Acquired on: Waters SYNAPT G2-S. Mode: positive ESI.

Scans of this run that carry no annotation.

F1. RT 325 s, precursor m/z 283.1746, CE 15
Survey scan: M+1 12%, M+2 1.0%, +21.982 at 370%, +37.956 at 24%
103.053 / 21; 123.014 / 23; 132.083 / 20; 148.096 / 23; 156.059 / 31; 159.091 / 57; 160.074 / 19; 167.902 / 20; 170.069 / 18; 170.093 / 17; 171.092 / 29; 172.086 / 25; 185.093 / 18; 186.094 / 17; 186.102 / 21; 195.093 / 18; 196.099 / 18; 209.874 / 100; 214.100 / 58; 214.116 / 18; 222.153 / 23; 227.878 / 18

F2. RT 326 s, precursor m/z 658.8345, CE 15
116.072 / 65; 129.102 / 100; 157.097 / 59; 198.125 / 69; 213.122 / 86; 237.136 / 79; 240.138 / 59; 336.694 / 59; 454.277 / 78; 513.336 / 96; 533.188 / 78; 534.763 / 85; 561.037 / 55; 564.212 / 75; 578.277 / 66; 612.373 / 68; 613.074 / 57; 624.609 / 55; 630.687 / 74; 637.734 / 65; 644.828 / 60; 651.967 / 69

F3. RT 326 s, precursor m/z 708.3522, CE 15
120.083 / 24; 129.104 / 36; 373.020 / 24; 424.186 / 24; 427.044 / 26; 464.757 / 32; 512.815 / 42; 513.672 / 26; 516.184 / 26; 560.333 / 25; 576.795 / 29; 615.305 / 25; 617.217 / 26; 632.849 / 24; 639.322 / 24; 645.825 / 24; 654.311 / 47; 670.310 / 28; 674.246 / 38; 678.331 / 31; 704.337 / 30; 708.354 / 100

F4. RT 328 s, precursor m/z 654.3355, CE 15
129.100 / 100; 131.046 / 48; 169.100 / 46; 181.097 / 67; 208.108 / 61; 212.103 / 65; 231.045 / 55; 255.149 / 87; 341.179 / 50; 379.165 / 46; 386.986 / 45; 480.338 / 54; 487.435 / 46; 554.265 / 56; 570.612 / 93; 583.315 / 48; 585.305 / 48; 599.968 / 83; 600.757 / 46; 631.296 / 70; 650.347 / 67; 654.338 / 94

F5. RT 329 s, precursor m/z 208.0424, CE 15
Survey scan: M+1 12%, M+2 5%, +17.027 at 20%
111.896 / 11; 119.037 / 10; 122.086 / 19; 122.943 / 11; 129.936 / 11; 132.903 / 100; 132.908 / 19; 149.004 / 23; 149.903 / 17; 149.908 / 100; 150.910 / 13; 150.916 / 43; 151.918 / 12; 160.094 / 11; 166.032 / 30; 167.917 / 35; 169.907 / 13; 170.906 / 10; 177.007 / 10; 187.835 / 11; 188.032 / 10; 204.989 / 15

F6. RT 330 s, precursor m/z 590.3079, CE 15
109.043 / 36; 110.071 / 67; 122.072 / 33; 129.103 / 61; 155.157 / 32; 167.088 / 38; 223.108 / 35; 226.118 / 45; 239.111 / 35; 240.135 / 44; 242.024 / 41; 464.555 / 32; 467.893 / 45; 507.275 / 30; 524.227 / 32; 528.275 / 33; 541.529 / 49; 548.221 / 59; 567.225 / 43; 571.280 / 47; 571.295 / 40; 586.471 / 100

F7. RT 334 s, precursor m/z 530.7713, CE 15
110.070 / 47; 122.075 / 31; 129.103 / 67; 130.104 / 31; 155.083 / 56; 165.101 / 30; 168.076 / 33; 183.146 / 40; 185.095 / 100; 250.117 / 37; 258.144 / 32; 355.168 / 35; 378.830 / 40; 392.225 / 49; 408.829 / 39; 429.136 / 30; 481.759 / 30; 482.686 / 32; 507.529 / 36; 511.372 / 31; 518.929 / 30; 528.916 / 32

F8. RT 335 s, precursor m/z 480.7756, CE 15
115.087 / 47; 119.048 / 31; 120.083 / 100; 129.100 / 32; 130.048 / 33; 165.049 / 31; 173.130 / 35; 195.116 / 40; 209.053 / 35; 295.110 / 34; 297.153 / 35; 305.160 / 48; 308.062 / 35; 309.191 / 36; 309.199 / 39; 366.174 / 33; 367.126 / 31; 374.222 / 33; 388.247 / 33; 412.909 / 68; 450.224 / 35; 465.914 / 45

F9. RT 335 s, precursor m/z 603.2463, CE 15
110.071 / 100; 115.050 / 53; 153.108 / 39; 226.119 / 56; 283.017 / 43; 362.151 / 46; 390.697 / 56; 419.114 / 43; 432.235 / 40; 446.085 / 43; 470.229 / 49; 502.246 / 52; 505.197 / 51; 534.047 / 41; 541.251 / 41; 553.250 / 48; 557.235 / 41; 565.954 / 49; 570.647 / 51; 572.802 / 50; 592.331 / 64; 599.947 / 41

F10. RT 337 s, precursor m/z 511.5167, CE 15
120.079 / 27; 129.104 / 46; 130.049 / 35; 176.118 / 26; 177.060 / 23; 198.124 / 21; 213.117 / 20; 222.124 / 22; 241.135 / 22; 254.161 / 25; 261.823 / 25; 267.973 / 21; 275.028 / 26; 296.081 / 23; 385.217 / 23; 455.172 / 23; 479.507 / 33; 479.725 / 30; 494.934 / 23; 502.254 / 33; 504.782 / 20; 511.512 / 100

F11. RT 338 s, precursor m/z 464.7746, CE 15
110.073 / 22; 112.087 / 27; 120.081 / 26; 136.061 / 30; 141.100 / 30; 162.074 / 25; 162.080 / 17; 165.113 / 17; 188.056 / 28; 197.125 / 31; 207.981 / 21; 225.850 / 18; 252.070 / 100; 272.153 / 18; 317.069 / 36; 317.077 / 45; 324.140 / 21; 335.083 / 17; 352.136 / 26; 369.208 / 27; 424.089 / 22; 449.237 / 20

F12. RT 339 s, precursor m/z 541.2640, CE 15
115.089 / 35; 129.103 / 63; 179.083 / 20; 185.092 / 40; 185.098 / 24; 203.119 / 20; 256.131 / 25; 289.138 / 21; 341.180 / 44; 374.186 / 22; 375.704 / 35; 437.212 / 21; 447.193 / 25; 485.237 / 28; 494.220 / 27; 494.948 / 22; 498.775 / 22; 517.209 / 20; 527.279 / 27; 530.220 / 30; 533.245 / 22; 541.259 / 100

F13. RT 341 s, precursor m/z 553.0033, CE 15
110.070 / 49; 110.077 / 33; 115.091 / 34; 169.097 / 39; 195.081 / 45; 196.108 / 33; 199.113 / 46; 233.089 / 55; 311.131 / 48; 397.084 / 37; 397.249 / 46; 478.242 / 42; 479.188 / 41; 482.224 / 59; 504.095 / 34; 505.660 / 33; 506.791 / 37; 517.730 / 38; 534.264 / 45; 538.928 / 37; 543.739 / 100; 544.247 / 35

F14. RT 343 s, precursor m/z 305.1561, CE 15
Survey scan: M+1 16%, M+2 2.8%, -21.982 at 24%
105.072 / 1; 109.074 / 1; 114.054 / 2; 134.070 / 1; 142.048 / 1; 162.002 / 2; 183.073 / 1; 184.130 / 1; 185.038 / 1; 200.118 / 3; 209.868 / 1; 209.875 / 1; 218.130 / 1; 218.893 / 2; 227.882 / 2; 231.046 / 1; 235.026 / 1; 235.097 / 1; 248.101 / 1; 276.926 / 1; 288.114 / 1; 305.156 / 100

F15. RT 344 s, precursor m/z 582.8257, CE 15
110.073 / 100; 120.082 / 93; 129.102 / 79; 139.054 / 52; 140.084 / 61; 212.108 / 53; 241.084 / 55; 321.113 / 76; 372.015 / 55; 433.198 / 52; 440.198 / 55; 449.552 / 59; 452.188 / 62; 462.918 / 60; 467.669 / 83; 478.703 / 52; 495.946 / 62; 512.263 / 59; 512.727 / 59; 530.543 / 75; 573.241 / 81; 581.297 / 70

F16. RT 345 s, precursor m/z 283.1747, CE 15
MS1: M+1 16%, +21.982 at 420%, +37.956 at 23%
123.951 / 19; 130.065 / 24; 132.079 / 22; 153.876 / 19; 155.059 / 33; 156.056 / 31; 156.068 / 48; 157.074 / 25; 159.091 / 89; 171.079 / 55; 171.093 / 34; 184.085 / 42; 185.095 / 40; 186.102 / 100; 197.094 / 35; 198.069 / 19; 209.874 / 39; 214.094 / 89; 214.100 / 66; 215.103 / 22; 242.089 / 22; 252.879 / 19

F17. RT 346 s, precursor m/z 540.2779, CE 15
115.086 / 69; 127.089 / 54; 129.103 / 97; 134.017 / 61; 136.074 / 79; 152.113 / 53; 155.119 / 100; 198.011 / 64; 225.125 / 52; 279.124 / 62; 300.147 / 54; 323.206 / 51; 332.671 / 57; 341.181 / 73; 372.400 / 69; 373.749 / 56; 398.169 / 63; 425.224 / 57; 435.160 / 65; 466.268 / 52; 490.268 / 62; 535.293 / 57

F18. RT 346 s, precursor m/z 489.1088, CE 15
115.056 / 26; 130.048 / 25; 135.081 / 15; 140.015 / 39; 145.061 / 29; 153.066 / 34; 167.053 / 20; 171.988 / 100; 177.032 / 24; 184.043 / 33; 199.072 / 40; 215.047 / 15; 231.046 / 16; 243.045 / 16; 257.074 / 15; 274.108 / 15; 339.056 / 34; 368.075 / 14; 377.218 / 14; 414.072 / 15; 439.246 / 17; 439.749 / 21

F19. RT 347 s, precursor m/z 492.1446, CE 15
106.988 / 24; 107.995 / 30; 110.071 / 31; 129.104 / 100; 130.051 / 67; 135.079 / 42; 156.062 / 44; 177.037 / 31; 181.059 / 28; 199.066 / 38; 199.072 / 79; 210.011 / 91; 215.118 / 26; 225.126 / 33; 253.165 / 30; 339.056 / 75; 414.265 / 24; 435.270 / 27; 439.250 / 35; 464.213 / 28; 470.756 / 34; 485.253 / 28

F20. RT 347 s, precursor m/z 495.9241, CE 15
127.084 / 14; 129.104 / 17; 130.052 / 21; 133.061 / 17; 136.062 / 100; 140.976 / 14; 187.104 / 14; 195.116 / 16; 216.108 / 14; 292.085 / 14; 328.696 / 16; 394.230 / 14; 400.266 / 15; 401.179 / 19; 407.167 / 16; 419.725 / 14; 433.210 / 13; 437.151 / 20; 438.155 / 18; 440.240 / 13; 457.516 / 14; 464.238 / 19

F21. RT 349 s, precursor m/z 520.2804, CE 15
102.056 / 49; 110.071 / 63; 112.085 / 41; 126.059 / 52; 129.101 / 41; 129.108 / 42; 130.088 / 43; 136.061 / 100; 139.070 / 41; 189.087 / 43; 197.160 / 51; 198.090 / 41; 214.090 / 42; 225.128 / 50; 245.065 / 51; 250.093 / 45; 336.678 / 41; 380.195 / 38; 391.706 / 43; 453.255 / 80; 515.776 / 70; 516.525 / 41

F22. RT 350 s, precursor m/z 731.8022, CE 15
136.074 / 13; 250.168 / 13; 290.158 / 11; 508.810 / 10; 539.946 / 12; 543.295 / 11; 566.828 / 12; 631.315 / 18; 637.277 / 15; 671.323 / 13; 676.283 / 12; 682.930 / 16; 694.658 / 12; 708.784 / 13; 714.003 / 19; 723.276 / 30; 723.784 / 21; 724.305 / 16; 727.625 / 13; 729.685 / 12; 729.974 / 12; 731.812 / 100

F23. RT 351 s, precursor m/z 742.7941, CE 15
341.973 / 19; 512.964 / 29; 516.229 / 20; 565.215 / 23; 666.805 / 18; 668.645 / 21; 671.713 / 21; 677.192 / 35; 677.254 / 18; 685.287 / 19; 685.557 / 22; 692.603 / 25; 701.311 / 26; 701.367 / 22; 705.969 / 24; 706.647 / 18; 712.320 / 19; 718.686 / 26; 724.686 / 24; 733.792 / 29; 742.785 / 100; 742.804 / 51

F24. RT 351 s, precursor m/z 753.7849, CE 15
136.064 / 35; 485.228 / 32; 550.219 / 43; 572.235 / 32; 582.715 / 34; 603.285 / 35; 651.608 / 37; 652.596 / 43; 675.314 / 36; 685.027 / 38; 693.028 / 42; 696.285 / 32; 717.100 / 56; 722.049 / 44; 722.063 / 84; 724.646 / 32; 725.629 / 50; 733.924 / 75; 737.283 / 34; 746.806 / 33; 753.779 / 80; 753.793 / 100

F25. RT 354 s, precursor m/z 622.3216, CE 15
110.071 / 19; 129.103 / 100; 130.052 / 19; 157.100 / 26; 167.082 / 22; 195.076 / 23; 195.112 / 19; 223.068 / 38; 240.137 / 42; 393.124 / 22; 442.233 / 19; 561.999 / 19; 568.285 / 27; 571.302 / 44; 584.081 / 24; 601.251 / 20; 603.621 / 21; 613.558 / 32; 617.511 / 19; 617.576 / 22; 618.067 / 30; 622.318 / 58

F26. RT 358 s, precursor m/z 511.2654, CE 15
110.072 / 24; 120.079 / 100; 136.074 / 25; 148.076 / 23; 155.084 / 37; 195.078 / 39; 230.812 / 25; 246.233 / 26; 293.156 / 24; 346.038 / 23; 364.216 / 25; 385.226 / 30; 446.471 / 24; 456.169 / 27; 475.002 / 23; 480.015 / 30; 482.903 / 23; 498.235 / 48; 499.248 / 40; 502.578 / 33; 502.739 / 24; 511.268 / 56

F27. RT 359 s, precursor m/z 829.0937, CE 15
129.103 / 4; 250.096 / 4; 381.112 / 4; 465.052 / 7; 483.063 / 100; 484.069 / 16; 501.083 / 4; 786.261 / 4; 807.507 / 5; 825.570 / 4

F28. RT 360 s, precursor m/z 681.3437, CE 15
120.081 / 55; 129.104 / 30; 141.103 / 35; 224.106 / 33; 352.659 / 40; 509.516 / 42; 513.250 / 38; 547.251 / 35; 586.344 / 44; 605.106 / 33; 612.009 / 47; 628.949 / 32; 630.641 / 48; 642.635 / 31; 644.010 / 37; 645.734 / 31; 646.341 / 100; 651.696 / 31; 659.695 / 67; 661.671 / 38; 668.746 / 33; 676.097 / 31

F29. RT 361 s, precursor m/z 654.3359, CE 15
129.102 / 68; 208.828 / 24; 230.113 / 32; 236.743 / 27; 240.134 / 39; 243.112 / 26; 249.208 / 30; 417.263 / 30; 424.183 / 32; 471.775 / 39; 497.212 / 28; 547.247 / 25; 559.220 / 26; 576.793 / 42; 585.996 / 26; 587.880 / 51; 620.559 / 38; 622.250 / 31; 632.608 / 24; 635.928 / 30; 649.830 / 36; 654.340 / 100

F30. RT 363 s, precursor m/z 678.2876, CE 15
147.092 / 100; 148.093 / 8; 359.100 / 16; 359.682 / 5; 422.660 / 5; 423.656 / 5; 456.728 / 9; 457.227 / 7; 499.246 / 5; 575.981 / 5; 592.255 / 6; 618.010 / 5; 631.602 / 5; 634.450 / 5; 635.754 / 7; 635.770 / 11; 636.259 / 5; 636.272 / 7; 655.637 / 5; 659.807 / 8; 665.291 / 7; 678.289 / 22

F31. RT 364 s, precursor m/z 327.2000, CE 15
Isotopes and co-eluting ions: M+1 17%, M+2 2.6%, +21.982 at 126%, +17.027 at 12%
110.068 / 51; 110.072 / 54; 128.061 / 33; 133.067 / 55; 137.067 / 34; 152.903 / 35; 177.116 / 34; 178.889 / 32; 181.895 / 33; 202.111 / 52; 209.873 / 100; 211.086 / 36; 211.154 / 45; 213.091 / 45; 227.881 / 67; 232.826 / 42; 249.136 / 39; 255.133 / 49; 262.102 / 35; 270.915 / 33; 278.186 / 38; 311.072 / 39

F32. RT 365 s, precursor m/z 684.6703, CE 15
195.113 / 11; 208.107 / 36; 250.120 / 29; 251.120 / 11; 365.218 / 13; 511.327 / 21; 545.914 / 11; 580.653 / 13; 586.663 / 25; 597.638 / 12; 607.343 / 15; 610.006 / 10; 626.653 / 11; 641.669 / 14; 646.010 / 32; 646.344 / 100; 646.685 / 31; 647.023 / 23; 652.011 / 19; 680.306 / 11; 681.329 / 12; 684.667 / 56

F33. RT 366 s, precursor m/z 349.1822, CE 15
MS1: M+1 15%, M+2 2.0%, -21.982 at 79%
105.069 / 1; 136.062 / 10; 137.065 / 1; 204.829 / 1; 204.836 / 1; 209.822 / 1; 266.090 / 1; 266.833 / 1; 349.182 / 100

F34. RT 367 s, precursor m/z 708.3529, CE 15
129.100 / 44; 130.047 / 36; 136.060 / 37; 463.232 / 42; 471.228 / 42; 538.214 / 34; 554.917 / 60; 555.790 / 34; 567.787 / 38; 596.735 / 57; 608.275 / 55; 632.551 / 37; 633.608 / 32; 670.341 / 80; 680.351 / 33; 682.007 / 43; 682.347 / 100; 688.766 / 38; 691.531 / 75; 703.847 / 38; 704.352 / 35; 708.348 / 73

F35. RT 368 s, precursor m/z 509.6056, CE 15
110.072 / 84; 115.086 / 50; 129.099 / 53; 129.103 / 100; 132.077 / 50; 137.081 / 48; 167.084 / 68; 176.117 / 51; 181.062 / 61; 209.139 / 52; 276.171 / 45; 283.115 / 46; 299.171 / 49; 346.137 / 49; 379.145 / 52; 429.202 / 92; 457.754 / 50; 478.230 / 54; 482.488 / 47; 484.525 / 64; 486.748 / 68; 498.515 / 46

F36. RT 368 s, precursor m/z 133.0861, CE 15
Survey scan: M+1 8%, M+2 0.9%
107.071 / 100

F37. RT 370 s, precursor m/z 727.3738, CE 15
141.103 / 60; 169.098 / 59; 248.080 / 19; 299.175 / 19; 308.166 / 20; 513.223 / 26; 532.778 / 23; 537.300 / 26; 556.618 / 36; 562.289 / 19; 597.668 / 17; 647.339 / 20; 649.333 / 24; 655.347 / 28; 655.671 / 27; 655.691 / 87; 656.023 / 100; 656.360 / 24; 681.966 / 21; 683.380 / 19; 706.336 / 25; 725.450 / 21

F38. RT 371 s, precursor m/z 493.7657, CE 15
102.059 / 54; 110.072 / 39; 110.098 / 37; 120.081 / 40; 129.100 / 44; 129.103 / 93; 130.084 / 34; 136.061 / 100; 177.066 / 49; 197.054 / 33; 199.108 / 60; 237.137 / 35; 251.113 / 34; 278.037 / 31; 323.037 / 38; 323.044 / 93; 379.011 / 66; 407.225 / 45; 414.265 / 69; 415.480 / 69; 437.150 / 33; 440.245 / 32

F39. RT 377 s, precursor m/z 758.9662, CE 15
112.043 / 72; 120.081 / 82; 126.054 / 63; 137.080 / 72; 560.952 / 78; 587.288 / 59; 600.994 / 56; 621.233 / 60; 630.313 / 55; 671.268 / 56; 676.660 / 72; 679.690 / 72; 723.812 / 55; 727.507 / 61; 728.660 / 100; 732.016 / 53; 737.182 / 60; 743.613 / 53; 750.087 / 76; 751.375 / 77; 756.013 / 58; 757.384 / 71

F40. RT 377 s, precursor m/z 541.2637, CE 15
119.036 / 38; 129.101 / 100; 151.030 / 29; 195.076 / 29; 224.009 / 29; 225.166 / 32; 226.119 / 28; 226.150 / 29; 254.186 / 36; 276.166 / 32; 325.168 / 49; 355.158 / 35; 381.148 / 47; 452.115 / 31; 476.249 / 32; 479.722 / 30; 488.203 / 30; 491.545 / 33; 496.267 / 29; 512.259 / 68; 532.748 / 43; 536.763 / 29

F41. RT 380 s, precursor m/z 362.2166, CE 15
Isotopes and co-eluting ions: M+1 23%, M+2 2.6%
109.064 / 31; 112.087 / 43; 120.080 / 100; 129.105 / 37; 130.049 / 33; 153.063 / 30; 167.119 / 30; 170.909 / 42; 178.061 / 38; 180.113 / 29; 200.094 / 34; 239.099 / 37; 246.903 / 29; 251.932 / 34; 279.829 / 33; 280.045 / 35; 304.796 / 34; 306.016 / 32; 320.795 / 30; 336.192 / 29; 346.326 / 32; 356.695 / 43

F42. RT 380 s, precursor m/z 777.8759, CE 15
129.101 / 63; 173.093 / 61; 525.288 / 82; 574.221 / 59; 625.629 / 94; 630.307 / 82; 675.256 / 62; 731.398 / 90; 742.541 / 60; 745.109 / 75; 749.512 / 85; 754.332 / 90; 755.018 / 96; 757.859 / 61; 760.778 / 71; 769.358 / 78; 771.338 / 59; 771.524 / 62; 771.738 / 64; 775.371 / 60; 776.259 / 78; 777.877 / 100

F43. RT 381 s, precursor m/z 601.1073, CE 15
110.068 / 58; 110.074 / 89; 120.081 / 70; 129.103 / 97; 169.099 / 58; 191.079 / 55; 235.148 / 67; 240.135 / 70; 314.138 / 100; 332.078 / 60; 383.125 / 70; 387.182 / 64; 436.193 / 54; 505.909 / 58; 529.288 / 55; 539.250 / 55; 551.759 / 63; 559.919 / 55; 567.575 / 55; 568.308 / 66; 585.989 / 55; 596.247 / 67

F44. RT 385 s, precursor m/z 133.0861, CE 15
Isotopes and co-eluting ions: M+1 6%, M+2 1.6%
119.037 / 100; 120.081 / 91

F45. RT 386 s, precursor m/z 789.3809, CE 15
129.102 / 6; 191.039 / 11; 252.131 / 5; 347.129 / 4; 430.211 / 8; 462.280 / 8; 492.285 / 9; 668.308 / 4; 710.306 / 4; 715.346 / 15; 727.339 / 20; 728.336 / 6; 728.352 / 7; 738.346 / 9; 745.338 / 10; 745.353 / 26; 746.358 / 14; 768.337 / 5; 771.367 / 6; 772.374 / 6; 779.370 / 8; 789.383 / 100

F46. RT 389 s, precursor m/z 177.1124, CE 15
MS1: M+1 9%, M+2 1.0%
110.013 / 59; 118.922 / 85; 130.067 / 44; 135.032 / 46; 135.065 / 54; 136.020 / 38; 136.026 / 45; 148.065 / 79; 158.095 / 100; 165.036 / 51; 173.013 / 77

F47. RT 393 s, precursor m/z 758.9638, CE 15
129.103 / 91; 155.081 / 63; 169.097 / 82; 227.064 / 69; 240.135 / 73; 371.155 / 73; 571.293 / 74; 571.950 / 64; 613.806 / 70; 628.359 / 65; 656.634 / 67; 658.365 / 100; 672.346 / 66; 687.306 / 98; 695.952 / 64; 724.397 / 78; 724.636 / 86; 726.345 / 72; 736.203 / 76; 754.417 / 69; 755.336 / 80; 756.708 / 64

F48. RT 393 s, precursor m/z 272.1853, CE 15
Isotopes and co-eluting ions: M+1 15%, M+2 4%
128.873 / 49; 129.103 / 44; 134.893 / 47; 138.054 / 47; 143.082 / 84; 153.074 / 79; 154.982 / 43; 157.897 / 37; 160.089 / 37; 160.964 / 41; 164.041 / 100; 180.142 / 57; 182.992 / 45; 184.075 / 68; 192.885 / 49; 194.085 / 61; 194.867 / 56; 218.095 / 41; 218.126 / 53; 235.049 / 37; 239.079 / 47; 252.913 / 59

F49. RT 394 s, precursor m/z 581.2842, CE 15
110.074 / 67; 115.088 / 61; 120.081 / 59; 183.149 / 74; 196.128 / 61; 262.885 / 68; 293.101 / 74; 379.147 / 69; 388.184 / 78; 396.212 / 60; 426.171 / 58; 439.704 / 74; 477.957 / 74; 495.946 / 62; 498.236 / 66; 502.093 / 58; 509.846 / 78; 526.257 / 61; 568.224 / 73; 568.971 / 98; 569.298 / 73; 574.749 / 100

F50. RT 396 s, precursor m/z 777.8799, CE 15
102.054 / 43; 126.057 / 77; 129.099 / 45; 199.069 / 48; 227.067 / 70; 258.107 / 42; 288.119 / 49; 439.210 / 66; 480.220 / 45; 522.274 / 43; 552.300 / 45; 663.788 / 54; 700.792 / 42; 705.918 / 50; 708.355 / 63; 708.974 / 43; 712.817 / 44; 746.369 / 60; 747.563 / 45; 753.406 / 45; 773.144 / 100; 775.271 / 61

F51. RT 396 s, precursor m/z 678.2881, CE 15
112.088 / 14; 147.091 / 100; 199.070 / 15; 349.664 / 16; 359.100 / 18; 461.220 / 13; 466.687 / 14; 550.290 / 16; 557.092 / 15; 594.812 / 15; 601.753 / 14; 609.772 / 22; 628.957 / 18; 629.577 / 14; 636.277 / 24; 656.844 / 14; 659.560 / 23; 661.734 / 15; 666.285 / 15; 671.647 / 14; 672.337 / 21; 678.298 / 25

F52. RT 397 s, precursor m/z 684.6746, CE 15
110.073 / 94; 129.101 / 52; 139.085 / 33; 183.148 / 34; 195.117 / 33; 208.107 / 95; 250.118 / 44; 371.725 / 41; 577.791 / 34; 585.992 / 48; 586.329 / 37; 604.244 / 58; 626.328 / 37; 626.684 / 48; 646.017 / 35; 646.336 / 100; 646.351 / 53; 646.671 / 33; 653.273 / 36; 676.337 / 47; 684.667 / 89; 684.679 / 66

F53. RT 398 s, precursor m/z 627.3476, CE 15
120.081 / 7; 475.301 / 7; 525.810 / 25; 526.312 / 7; 526.807 / 8; 538.817 / 7; 539.824 / 7; 574.307 / 7; 574.809 / 13; 583.313 / 7; 583.325 / 14; 583.822 / 13; 588.323 / 6; 597.323 / 7; 605.299 / 7; 605.333 / 43; 605.829 / 11; 605.842 / 25; 606.330 / 18; 618.828 / 10; 619.334 / 8; 627.344 / 100

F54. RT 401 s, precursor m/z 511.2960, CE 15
111.068 / 8; 112.087 / 9; 115.086 / 14; 116.073 / 14; 120.082 / 19; 129.101 / 9; 158.091 / 8; 167.081 / 16; 175.117 / 19; 195.113 / 13; 208.105 / 14; 225.131 / 7; 227.118 / 8; 237.140 / 9; 277.125 / 9; 289.795 / 9; 294.106 / 8; 382.230 / 16; 414.251 / 10; 426.701 / 9; 511.290 / 52; 511.301 / 100

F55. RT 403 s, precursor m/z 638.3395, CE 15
129.103 / 53; 136.075 / 48; 169.133 / 49; 226.142 / 60; 277.233 / 50; 338.106 / 48; 379.158 / 57; 446.467 / 56; 507.673 / 67; 515.763 / 49; 520.747 / 65; 530.792 / 64; 571.297 / 49; 580.285 / 85; 584.591 / 50; 592.541 / 100; 594.094 / 82; 594.325 / 84; 594.812 / 53; 596.308 / 49; 611.650 / 59; 625.001 / 54

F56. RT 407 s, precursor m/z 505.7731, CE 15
130.049 / 74; 142.030 / 76; 153.104 / 65; 170.094 / 60; 186.129 / 65; 190.076 / 80; 206.098 / 63; 209.105 / 96; 213.081 / 58; 269.165 / 58; 288.171 / 85; 366.100 / 100; 366.739 / 71; 377.233 / 80; 400.705 / 80; 418.515 / 69; 437.152 / 65; 449.242 / 70; 470.914 / 58; 477.261 / 59; 480.129 / 63; 504.272 / 82

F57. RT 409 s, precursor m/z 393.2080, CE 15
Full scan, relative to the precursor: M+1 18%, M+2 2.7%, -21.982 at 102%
393.209 / 100

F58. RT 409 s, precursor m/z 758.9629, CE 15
129.103 / 78; 227.066 / 95; 245.077 / 30; 286.106 / 32; 311.143 / 31; 312.105 / 39; 316.113 / 100; 595.796 / 32; 667.519 / 31; 676.336 / 47; 677.820 / 42; 720.959 / 29; 733.169 / 32; 735.340 / 38; 739.294 / 50; 740.168 / 32; 740.379 / 53; 741.124 / 36; 741.951 / 34; 754.614 / 49; 756.043 / 32; 758.965 / 51

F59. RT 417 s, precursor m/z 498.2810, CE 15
110.072 / 13; 118.074 / 13; 120.080 / 31; 125.073 / 10; 129.103 / 100; 134.072 / 8; 139.089 / 10; 150.103 / 10; 155.081 / 10; 160.084 / 8; 175.087 / 11; 181.061 / 13; 270.185 / 13; 321.761 / 8; 354.235 / 9; 363.282 / 14; 370.085 / 9; 454.935 / 8; 459.545 / 9; 468.565 / 8; 477.295 / 12; 498.275 / 10

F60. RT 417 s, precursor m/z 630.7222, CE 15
115.087 / 45; 129.101 / 48; 141.104 / 30; 174.057 / 29; 496.652 / 21; 544.301 / 20; 555.704 / 19; 567.143 / 37; 570.502 / 19; 588.994 / 23; 591.236 / 21; 592.919 / 18; 600.022 / 20; 606.010 / 21; 607.298 / 19; 608.325 / 20; 614.663 / 23; 623.716 / 27; 627.317 / 28; 627.513 / 19; 627.719 / 30; 630.729 / 100
